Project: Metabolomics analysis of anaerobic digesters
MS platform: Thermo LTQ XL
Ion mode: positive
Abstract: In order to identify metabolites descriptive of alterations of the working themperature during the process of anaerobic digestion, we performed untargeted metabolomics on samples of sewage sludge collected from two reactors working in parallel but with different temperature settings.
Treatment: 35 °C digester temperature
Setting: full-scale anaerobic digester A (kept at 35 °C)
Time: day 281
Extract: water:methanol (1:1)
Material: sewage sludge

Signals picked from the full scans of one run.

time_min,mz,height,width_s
9.45,398.002,1.2e4,34
9.45,289.112,9.5e3,20
9.47,74.096,1.3e5,41
9.47,325.073,4.5e4,19
9.47,379.136,1.4e4,24
9.47,105.042,1.2e4,8
9.48,60.044,3.7e5,14
9.48,201.026,3.9e4,62
9.48,294.929,3.2e4,39
9.48,256.973,3.1e4,50
9.48,479.276,2.4e4,62
9.48,179.048,1.8e4,22
9.48,611.355,1.5e4,46
9.48,419.276,8.6e3,12
9.50,117.113,4.0e4,11
9.50,268.097,3.2e4,7
9.50,204.016,1.7e4,22
9.50,330.042,1.2e4,30
9.51,170.128,8.4e4,32
9.51,326.067,2.9e4,10
9.51,287.036,2.3e4,18
9.51,182.031,1.1e4,23
9.53,384.082,2.4e4,46
9.53,150.058,1.6e4,18
9.53,56.049,8.1e3,15
9.53,189.123,7.8e3,13
9.54,223.074,1.3e4,25
9.54,304.063,1.0e4,15
9.56,423.162,1.2e4,16
9.56,199.180,7.5e3,13
9.57,288.117,1.8e4,20
9.57,200.027,9.9e3,14
9.57,242.087,7.8e3,12
9.59,219.134,2.3e4,18
9.59,324.076,1.3e4,8
9.59,98.975,1.1e4,19
9.59,391.284,8.7e3,16
9.60,218.033,4.8e4,55
9.60,158.012,3.4e4,25
9.60,364.285,2.5e4,9
9.60,430.302,2.4e4,10
9.60,315.031,1.3e4,13
9.60,234.917,1.2e4,53
9.60,145.108,1.1e4,11
9.62,60.044,3.6e5,12
9.62,81.988,5.8e4,21
9.62,117.114,2.8e4,8
9.62,240.999,2.5e4,38
9.62,105.042,1.7e4,11
9.62,218.943,1.7e4,56
9.62,262.981,1.4e4,4
9.62,214.084,1.2e4,15
9.62,362.026,1.1e4,29
9.62,467.189,8.6e3,12
9.62,131.162,8.5e3,10
9.63,325.073,6.1e4,10
9.63,138.938,3.0e4,61
9.63,220.021,8.9e3,21
9.65,120.966,2.0e5,28
9.66,136.940,4.0e5,7
9.66,286.107,3.1e4,24
9.66,309.099,1.9e4,26
9.66,222.005,1.8e4,70
9.66,104.107,1.4e4,36
9.66,141.005,7.6e3,7
9.68,165.109,1.0e5,18
9.68,286.099,1.3e4,15
9.68,80.993,1.1e4,40
9.68,568.332,9.1e3,28
9.68,480.281,7.9e3,14
9.69,325.073,5.7e4,12
9.69,203.139,4.2e4,11
9.69,278.955,3.6e4,45
9.69,286.127,1.1e4,21
9.69,164.049,8.9e3,25
9.69,612.359,8.0e3,7
9.69,286.254,7.7e3,20
9.71,118.086,2.0e5,11
9.71,364.091,1.4e4,22
9.71,96.922,1.3e4,14
9.71,65.019,7.6e3,24
9.72,136.940,3.3e5,6
9.72,81.044,8.1e3,10
9.74,593.202,1.4e4,29
9.74,286.099,1.0e4,12
9.75,286.105,2.3e4,24
9.75,164.115,1.7e4,10
9.75,286.124,1.6e4,10
9.75,56.049,7.4e3,16
9.77,354.040,1.0e4,12
9.77,202.969,1.0e4,25
9.78,326.067,4.6e4,16
9.78,299.037,9.1e3,13
9.80,60.044,3.6e5,5
9.80,176.139,2.3e5,9
9.80,104.992,5.1e4,23
9.80,316.063,3.2e4,11
9.80,112.895,2.4e4,24
9.80,382.028,1.2e4,22
9.80,419.277,1.1e4,14
